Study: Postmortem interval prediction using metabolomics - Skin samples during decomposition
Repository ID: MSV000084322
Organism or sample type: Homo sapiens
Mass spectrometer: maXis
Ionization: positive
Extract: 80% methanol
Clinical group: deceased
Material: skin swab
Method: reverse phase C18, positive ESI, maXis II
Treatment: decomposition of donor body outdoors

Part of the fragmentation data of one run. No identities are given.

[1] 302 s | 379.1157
379.1168 100
377.3122 4
377.2388 3
377.2002 4
357.1932 3
275.2052 5
250.2057 3
238.1176 3
195.1404 3
187.1374 3
180.1595 3
175.1283 3
175.1088 5
164.0592 3
140.1455 3
135.0843 4
123.1207 4
89.0504 3

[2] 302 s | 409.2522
409.2543 100
407.2390 33
407.2069 15
395.2583 11
394.2480 13
393.3154 13
391.2542 25
390.2057 13
376.7683 13
363.2167 14
319.2347 13
298.0724 11
293.2079 12
226.0800 12
186.1092 11
155.1093 14
148.0612 22
99.0275 12

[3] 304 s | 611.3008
611.3015 100
609.3719 7
609.3303 12
608.4114 7
548.2227 5
425.1971 6
423.2064 18
375.1126 5
365.1355 13
365.1038 8
337.1110 5
302.1861 5
299.1411 8
297.1360 5
267.1587 8
249.1485 5
189.1131 6
135.0835 5

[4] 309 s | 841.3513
841.3527 100
838.4415 5
782.3211 16
781.3172 16
781.2325 6
722.3326 5
722.2321 5
721.2939 12
661.2399 5
602.2466 5
601.2717 8
601.2304 8
481.2237 9
279.1805 7
264.0641 6
259.1376 5
235.1483 5
190.1101 5

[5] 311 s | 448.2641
448.2626 100
446.2384 12
431.2385 22
431.1883 12
430.3075 12
430.2616 36
429.2596 13
296.1178 12
272.2164 13
237.1021 12
225.1108 15
198.1283 12
194.1419 15
170.0459 29
159.1205 14
135.1169 14
121.0575 14
100.0670 15

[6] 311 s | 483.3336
481.2910 100
481.2525 50
466.3260 45
463.3257 44
361.1624 48
307.1811 42
270.2043 42
247.2037 52
233.0761 46
206.0416 45
205.1543 44
197.0672 45
192.1410 43
189.1075 45
173.0951 42
169.1321 85
143.0897 48
102.0714 60

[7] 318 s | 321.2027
321.2056 100
319.3054 56
319.2181 60
319.1989 41
319.1595 46
318.2537 57
305.1971 66
305.1398 48
304.2142 50
301.2117 42
283.3032 38
281.1500 57
280.1517 50
211.1229 41
177.0964 41
138.0599 33
107.0536 50
85.0226 40

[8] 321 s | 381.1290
381.1234 100
379.2186 19
379.1205 26
364.2454 44
364.2094 31
357.1064 23
346.2477 20
308.2874 23
290.2105 66
266.0771 20
193.1377 23
189.1627 21
164.1093 31
157.1248 18
156.0409 20
155.1046 29
138.1323 21
109.0639 28

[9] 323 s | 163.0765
163.0780 100
105.0291 68

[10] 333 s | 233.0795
233.0791 100
217.2005 4
217.1207 3
193.7853 2
191.0145 1
190.0822 1
183.0696 2
161.1325 2
161.0612 3
161.0138 2
158.0197 3
135.1209 2
133.1050 2
121.1040 1
106.0810 1
93.0675 2
91.0524 2

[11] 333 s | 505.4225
505.4243 100
503.3815 6
503.3006 6
487.3367 6
421.3220 5
363.3261 7
337.1168 7
293.1018 7
233.0761 9
209.1665 6
194.0891 6
193.0855 11
175.0974 4
163.0762 7
155.1087 5
150.0610 8
149.0589 52
105.0344 7

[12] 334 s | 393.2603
391.2660 62
389.2161 65
377.2495 90
357.2436 80
351.1871 65
304.2467 66
285.0912 65
253.1197 76
240.1648 66
236.2239 62
214.0468 74
186.1192 66
182.1169 84
179.1480 71
175.1463 81
171.1381 78
156.0721 100
125.1222 96

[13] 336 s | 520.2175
430.3020 15
337.1312 32
337.1106 24
294.1111 17
293.1049 43
289.1207 27
278.2221 20
233.0794 24
225.1507 19
193.0813 18
184.0769 34
184.0509 18
163.0775 20
163.0192 17
154.1379 16
149.0612 100
149.0149 23
105.0326 44

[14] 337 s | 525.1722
522.2891 63
433.2218 59
364.2825 58
356.2307 63
340.2016 70
291.1949 59
277.2197 61
242.2026 59
234.1227 67
229.1419 80
196.1033 56
195.1403 56
195.1025 65
149.0558 64
133.1025 54
111.0872 67
109.1034 100
104.1062 55

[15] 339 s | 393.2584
393.2537 66
391.3512 6
391.2425 100
391.1557 6
389.2019 4
375.1944 4
343.2092 4
340.1751 5
297.2518 4
284.1680 4
261.1617 5
261.1050 5
260.1414 4
251.2049 4
183.0989 5
171.0856 4
165.0955 4
111.0859 4

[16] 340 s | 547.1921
545.3526 23
545.1693 18
511.3657 5
507.3253 4
339.0993 5
338.1059 18
338.0450 5
337.1545 4
337.1018 100
337.0584 12
317.2236 4
293.1707 5
278.2090 4
234.0816 7
233.0714 14
217.1389 4
149.0352 4
148.0280 5

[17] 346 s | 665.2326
663.4433 5
663.4170 5
353.1132 4
352.1216 25
351.1188 100
339.1045 3
338.1077 21
337.1038 87
335.1224 3
333.2141 2

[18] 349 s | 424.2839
407.2791 93
406.2646 100
404.2029 34
337.0703 32
326.2458 29
326.1680 56
324.1962 39
314.1698 32
312.1520 50
294.1581 47
277.0577 39
269.1830 29
266.1535 29
242.1371 37
210.0697 83
198.0885 44
186.0966 39
172.0818 31

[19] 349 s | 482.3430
482.3464 100
480.3390 21
480.2954 43
479.2863 25
367.2592 20
356.2404 31
340.3032 22
339.2951 46
339.2401 25
338.2326 26
309.2195 25
293.2172 32
284.2151 26
271.1866 20
268.1637 21
243.1307 29
121.0659 23
107.0902 23

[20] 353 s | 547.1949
545.4585 21
545.3563 10
545.3204 9
545.3024 8
545.1686 8
527.3175 5
510.4218 5
379.2939 5
351.2285 5
338.1071 19
337.1049 100
261.0947 5
258.1324 4
233.1539 5
233.0771 14
228.1255 4
226.1821 5
189.1130 5

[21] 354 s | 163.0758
163.0719 100
152.2479 3
105.0329 61

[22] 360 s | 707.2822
705.3808 4
411.2487 4
394.2650 4
393.2594 26
392.2396 4
386.2760 5
379.1225 6
366.1371 29
365.1366 100
362.2327 4
351.2087 4
337.1043 10
336.1955 5
303.2119 4
295.2190 4
280.2365 4
278.2248 5
179.1213 4

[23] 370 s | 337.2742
337.2692 100
335.2101 27
319.2577 31
262.2267 62
261.2254 84
244.2074 27
243.2018 41
177.1610 22
173.1411 26
163.1512 41
135.1216 52
133.0694 28
109.1008 23
105.0700 27
105.0269 27
97.0656 26
95.0868 25
95.0488 26

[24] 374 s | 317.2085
317.2072 74
298.2169 5
280.2396 4
263.2383 6
253.2520 3
245.2291 3
221.2098 3
183.1386 4
151.0605 6
150.0655 24
149.0590 100
123.1209 4
119.0772 4
109.1033 5
106.0250 3
105.0322 12
93.0598 3
85.1069 4

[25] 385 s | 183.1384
183.1413 100
165.0874 17
164.1231 15
164.0894 17
159.9659 11
137.1173 18
106.0409 20
95.0793 10

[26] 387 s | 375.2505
375.2480 100
355.2755 5
339.2923 6
264.2474 7
263.2457 14
263.2027 6
263.1789 7
259.1964 5
249.1113 9
245.2316 9
245.2050 5
177.0968 8
177.0827 5
167.0654 5
163.0764 30
149.0555 10
109.1039 5
97.0339 5

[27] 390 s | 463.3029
463.3043 100
461.2689 7
461.2161 7
443.3198 7
423.1703 7
343.1436 6
317.1980 8
316.2101 7
283.1740 15
229.1438 6
184.1293 7
183.1164 8
166.0924 7
163.0829 6
133.0864 14
107.0497 7
89.0581 7
83.0829 7

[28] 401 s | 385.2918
385.2865 100
383.2844 7
383.1985 5
366.2915 10
346.2661 5
339.2748 5
302.2288 5
284.2859 5
277.2143 6
228.1308 5
197.1581 7
181.1366 5
173.0932 7
171.0963 10
157.1042 5
148.0617 15
130.0372 7
102.0488 7

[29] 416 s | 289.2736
136.0835 18
133.1042 19
117.0514 11
108.0736 15
107.0672 100
93.0710 16
89.0572 4
85.0989 16

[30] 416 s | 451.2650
451.2635 100
449.2984 27
449.2445 39
436.3752 12
435.3722 47
405.3153 15
395.2658 16
387.3159 12
275.1992 13
261.2223 33
187.0833 23
149.1216 13
137.0928 14
131.0865 12
131.0330 14
112.0887 18
103.0391 24
97.1068 13

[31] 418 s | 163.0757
163.0776 100
105.0335 75
103.0624 3
80.9223 3

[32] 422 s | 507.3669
507.3680 54
505.4178 30
505.2615 26
491.3690 22
489.3599 33
373.2936 18
320.2690 20
295.2323 80
279.2313 19
278.2234 20
277.2164 54
261.2241 37
229.1398 100
214.1507 22
189.1316 21
172.1181 19
135.1119 27
110.0636 18

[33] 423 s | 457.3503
457.3459 100
455.3918 5
455.3471 8
454.2842 2
439.2979 6
399.7816 3
383.2131 2
353.1913 2
267.1331 2
259.1947 3
253.0663 2
231.1770 2
184.1258 3
177.0559 2
162.8115 2
135.1138 2
95.0415 3
89.0493 3

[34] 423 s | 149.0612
149.0573 100
122.9107 3
105.0331 27
105.0017 6
93.0671 7

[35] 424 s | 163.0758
163.0727 100
145.0640 19
107.0911 18
106.0250 18
105.0323 51

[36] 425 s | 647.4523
647.4578 49
547.3510 23
491.3286 11
351.2127 23
350.2044 16
337.1050 61
333.2025 11
319.2200 22
318.2195 15
317.2102 11
281.1348 19
252.1285 10
251.1278 48
248.1371 13
247.1308 100
209.1228 11
195.1065 10
180.1108 9

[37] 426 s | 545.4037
545.4028 100
526.3721 2
509.3854 4
338.1181 3
337.1069 20
245.1306 4
233.1624 3
233.0761 2
230.1477 2
229.1449 3
209.1175 2
198.1132 2
188.1287 2
186.1284 3
176.1636 2
175.1325 5
125.0790 2
117.0946 4

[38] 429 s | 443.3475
443.3458 100
441.3612 10
441.3165 8
425.3112 6
407.3384 7
389.1701 10
365.3565 5
322.2774 5
259.0401 5
247.2434 8
213.1775 5
203.1378 5
201.1226 4
149.0616 7
145.1016 4
141.1334 5
130.0495 4
123.0952 5

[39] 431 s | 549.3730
549.3793 100
547.3524 46
546.3954 25
546.3403 41
531.3862 8
359.2549 8
338.1158 18
337.1058 44
337.0236 12
277.1201 7
250.1392 7
237.2267 7
206.1174 8
197.1290 10
167.1092 8
163.1515 8
163.0831 7
159.1125 7

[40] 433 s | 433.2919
433.2868 100
431.2332 4
415.3173 3
323.2625 3
318.2066 5
317.2145 13
309.2717 3
277.2029 3
269.1543 3
256.2146 3
206.0762 3
175.0931 3
155.1064 4
154.0577 3
145.1006 3
121.1070 3
93.0718 3
91.0540 3

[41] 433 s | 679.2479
677.4777 73
677.3616 6
676.4864 3
676.4323 3
434.3078 2
386.2905 3
366.1334 13
365.1337 100
365.0758 6
364.2515 5
363.2612 3
338.1079 7
337.1048 43
311.1039 3
277.2144 2
191.1498 2
185.0810 2
102.0588 2

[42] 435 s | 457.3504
457.3509 100
455.3669 7
455.3235 17
440.3487 5
439.3371 7
439.2982 6
395.3349 7
395.2944 6
327.1230 8
315.2309 5
283.2788 8
271.1597 9
215.0191 6
207.0242 6
205.0528 7
179.0757 8
179.0000 5
107.0761 5

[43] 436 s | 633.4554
633.4575 100
631.4280 13
631.2900 3
630.4767 3
613.4739 2
387.2899 2
353.2768 3
353.1148 2
351.1412 2
337.1194 2
337.0820 3
335.2325 2
318.1795 2
279.2088 3
279.1848 2
192.0500 2
151.1149 2
137.1381 2

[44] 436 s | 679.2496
677.4681 15
677.4028 4
677.3429 4
677.2368 3
676.4583 6
445.2327 3
441.3003 3
395.2380 3
385.2279 3
366.1404 21
365.1354 100
338.1089 9
337.1039 37
335.1797 3
272.1269 3
263.2098 6
253.1618 3
175.0785 3

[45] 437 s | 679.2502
677.4796 5
677.4273 6
677.3883 7
677.3550 4
676.4917 4
515.4171 5
514.4093 9
400.8141 3
367.1375 6
366.1405 17
365.1351 100
338.1261 7
338.1111 7
337.1085 51
337.0492 5
277.2185 4
265.1443 4
247.1392 3

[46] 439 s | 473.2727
471.3345 100
453.3452 37
317.1660 63
301.2115 36
299.2560 44
298.1345 27
281.2421 27
265.2563 26
261.1124 45
245.2110 27
245.1497 26
231.0060 33
195.1040 32
188.0183 29
184.9901 34
148.1028 29
145.0827 34
111.0768 27

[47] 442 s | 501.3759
501.3737 100
499.3436 30
499.2620 19
482.3103 20
481.3528 21
353.1403 13
321.2809 15
312.2597 29
311.2271 13
265.2588 14
262.0884 13
261.0618 13
247.1250 32
245.1387 20
227.1336 34
199.0985 14
193.1257 24
171.1078 16

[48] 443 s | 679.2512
677.5209 4
677.4801 9
677.4166 4
677.3762 3
677.2429 10
386.2982 3
369.3063 4
366.1400 25
365.1384 100
365.0807 8
365.0151 3
339.1097 3
338.1090 9
337.1030 48
277.2120 7
245.2028 3
213.1540 3
155.0856 3

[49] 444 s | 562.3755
562.3747 66
560.4341 30
560.3691 31
560.3254 31
559.3593 37
339.2548 23
267.1536 83
263.2346 52
263.1106 28
261.1143 31
249.1435 57
249.1011 23
207.1374 100
163.1140 27
139.1479 25
120.0315 24
117.0889 28
91.0574 24

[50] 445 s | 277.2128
243.1852 72
241.2085 67
237.1119 100
233.1288 68
231.2036 67
187.0903 86
169.1052 66
163.1205 79
159.1213 51
149.1355 67
123.1216 71
123.0812 84
121.1027 70
121.0627 82
97.0979 83
95.0762 93
91.0551 57
81.0693 80

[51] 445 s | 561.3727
561.3702 100
559.4185 45
559.3423 21
558.4173 16
558.3510 24
558.3215 16
501.3561 17
335.2442 22
335.2210 20
269.1353 13
268.1615 19
267.1522 44
250.1569 16
249.1387 37
229.1604 13
208.1428 18
207.1306 31
169.1236 14

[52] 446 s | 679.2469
677.4406 3
677.3912 4
389.3038 3
369.2699 2
366.1396 17
365.1331 100
361.9934 3
338.0978 7
337.1082 44
335.2230 4
327.2092 3
317.1691 3
253.1751 2
237.1013 3
213.1590 4
195.0899 3
133.0882 5
116.0818 2

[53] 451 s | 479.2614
479.2652 100
477.3556 33
477.2986 18
476.2810 14
443.3505 19
424.1524 14
415.3659 14
321.2806 28
269.2285 16
250.1532 15
221.1321 15
186.1532 24
185.1172 16
184.1282 14
181.1303 14
168.1354 37
105.0677 15
85.0983 14

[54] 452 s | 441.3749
425.3653 31
423.3758 67
421.3498 33
406.3500 26
405.3635 29
328.2769 27
301.2042 35
301.1651 29
279.2299 100
237.1797 27
219.1626 33
205.1967 69
205.1593 53
201.1727 28
177.1663 35
171.1092 31
137.1285 33
121.1039 39

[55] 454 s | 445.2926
445.2907 59
443.3342 40
429.3686 51
428.3507 13
427.3561 29
427.3316 16
425.3515 17
411.3651 45
409.3545 13
393.3490 24
389.1664 11
302.2164 16
301.2145 100
301.1482 10
289.0640 10
286.1599 10
227.1763 13
109.0997 20

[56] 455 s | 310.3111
310.3086 100
308.3065 32
292.2007 18
291.2106 15
291.1647 17
270.2404 17
255.1997 16
252.1411 11
233.2300 11
212.0595 16
199.1717 17
193.1492 30
186.1564 9
183.0542 15
166.0713 14
153.1010 32
137.0999 18
91.0518 15

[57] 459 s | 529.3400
529.3448 100
527.3878 20
526.4041 13
381.1960 93
354.1976 12
326.1429 25
325.1194 42
307.1166 16
293.2089 15
269.0672 32
252.0586 21
251.0575 71
241.0745 17
223.0583 38
208.0565 14
207.0656 19
205.0470 14
177.0564 29

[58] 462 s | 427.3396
427.3408 100
425.3381 11
409.3094 5
407.3460 6
393.3306 4
336.2918 5
311.2457 4
243.1803 4
231.1334 4
225.0974 5
222.1235 4
191.1831 7
178.0888 5
175.1633 5
171.1151 5
161.1253 5
161.0922 4
133.0987 4

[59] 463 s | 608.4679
605.4521 37
592.5125 27
328.2368 25
310.2795 45
309.2858 100
297.2447 45
296.2229 24
295.2136 67
293.2117 47
293.1667 26
280.2376 40
279.2133 30
277.2189 67
277.1927 45
213.1444 24
189.1192 28
179.1425 30
115.0708 34

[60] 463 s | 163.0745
105.0357 100
105.0051 36

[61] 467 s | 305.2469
305.2504 100
303.2232 4
303.1496 5
303.1220 6
289.1204 5
276.1563 7
269.9623 4
269.1694 5
201.1486 3
194.1788 7
170.1124 6
152.9836 2
147.1098 2
146.0842 6
145.0944 12
138.1233 6

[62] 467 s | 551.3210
551.3183 100
549.3774 9
549.3375 10
548.4124 4
495.2495 6
486.3754 7
477.2561 8
455.3257 4
419.1786 4
378.2708 6
279.2346 4
279.1635 5
254.1902 6
253.0838 4
241.2210 8
233.1732 4
129.0934 4
95.0902 6

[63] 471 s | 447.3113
445.3658 7
445.3310 8
445.3058 8
445.2338 30
427.3590 4
351.2462 3
337.2718 4
304.2339 14
303.2301 100
303.1694 4
257.1880 4
191.1055 4
184.1207 3
167.0742 5
167.0559 4
151.1062 4
138.1325 4
127.0723 3

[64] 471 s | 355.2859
353.2928 48
353.2338 51
353.1836 34
337.2695 28
335.2690 38
332.3011 80
331.3004 100
331.2579 54
319.1955 38
319.0813 29
251.1436 34
230.1576 37
222.0589 36
171.1415 45
131.0683 39
125.0482 40
97.0685 51
95.0119 41

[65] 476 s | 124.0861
124.0866 100
124.0396 6
123.9611 4
123.1118 22

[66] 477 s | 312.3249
312.3203 100
310.3236 12
297.8471 9
295.2280 40
295.1935 10
294.3614 6
294.2194 8
293.2127 8
277.1997 11
199.1946 11
192.1560 3
189.1322 12
173.1145 14
171.9457 19
159.1131 9
149.0667 12
147.0784 12
139.1187 14

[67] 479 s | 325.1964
325.1918 100
323.2951 64
323.2536 17
309.1744 8
296.2887 7
271.0675 7
269.1298 11
265.2528 11
265.2238 9
247.2191 7
185.1709 7
178.1719 6
149.1378 8
137.1291 8
112.1223 7
111.1123 9
107.0865 9
98.0606 10

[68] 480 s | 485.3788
485.3795 100
483.2849 6
465.3124 5
447.3021 5
440.3656 6
239.1719 6
229.1343 11
211.1206 5
201.1633 5
185.1076 7
171.1165 5
171.0286 5
168.1040 5
166.1153 7
165.0582 5
151.1102 5
138.0719 5
93.0730 5

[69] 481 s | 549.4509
549.4504 8
531.4421 9
431.3357 5
296.2355 15
295.2304 100
279.2277 5
277.2180 52
277.1627 6
238.2278 7
237.2236 26
219.2117 8
195.1390 16
189.1143 26
179.1464 8
177.1313 9
165.1288 7
151.1098 6
149.1270 7

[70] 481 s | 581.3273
581.3317 100
579.4155 20
578.3964 13
476.4133 14
383.3300 12
339.2709 14
321.2792 22
299.1511 28
241.1539 12
239.1269 13
229.1787 16
213.1614 12
197.1296 15
196.1264 13
173.0978 18
164.1479 15
124.0883 14
111.0443 13

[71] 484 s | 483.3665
467.3619 11
466.3622 8
465.3596 40
465.2589 6
362.3193 6
350.3045 7
296.2690 25
295.2678 55
230.1465 21
229.1423 100
229.0685 6
227.1247 10
209.1140 21
191.0965 6
177.1627 7
171.0999 7
103.1267 6
97.0622 10

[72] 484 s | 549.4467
547.4228 48
547.3773 36
337.1052 77
295.2274 100
279.2313 33
277.2158 74
277.1753 35
277.1525 52
269.1776 41
237.2214 95
222.1187 37
220.1062 35
195.1352 44
189.1151 45
173.1143 47
167.1191 35
161.1350 42
123.1156 40

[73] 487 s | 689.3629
689.3573 100
687.5103 15
633.2913 10
563.3777 9
505.2943 11
498.2558 9
497.2771 17
480.2526 13
479.2566 24
447.2829 9
423.1233 9
395.2178 12
273.1881 9
245.2295 10
233.1490 9
233.0933 14
233.0185 10
205.1231 9

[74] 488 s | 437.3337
437.3303 100
435.3175 12
435.2500 16
419.3738 25
418.3432 18
418.2696 12
371.3388 13
297.2221 20
275.1885 15
273.2038 14
239.1273 12
183.1186 12
177.1702 15
169.1189 18
164.1425 12
161.1370 17
140.0495 16
95.0888 13
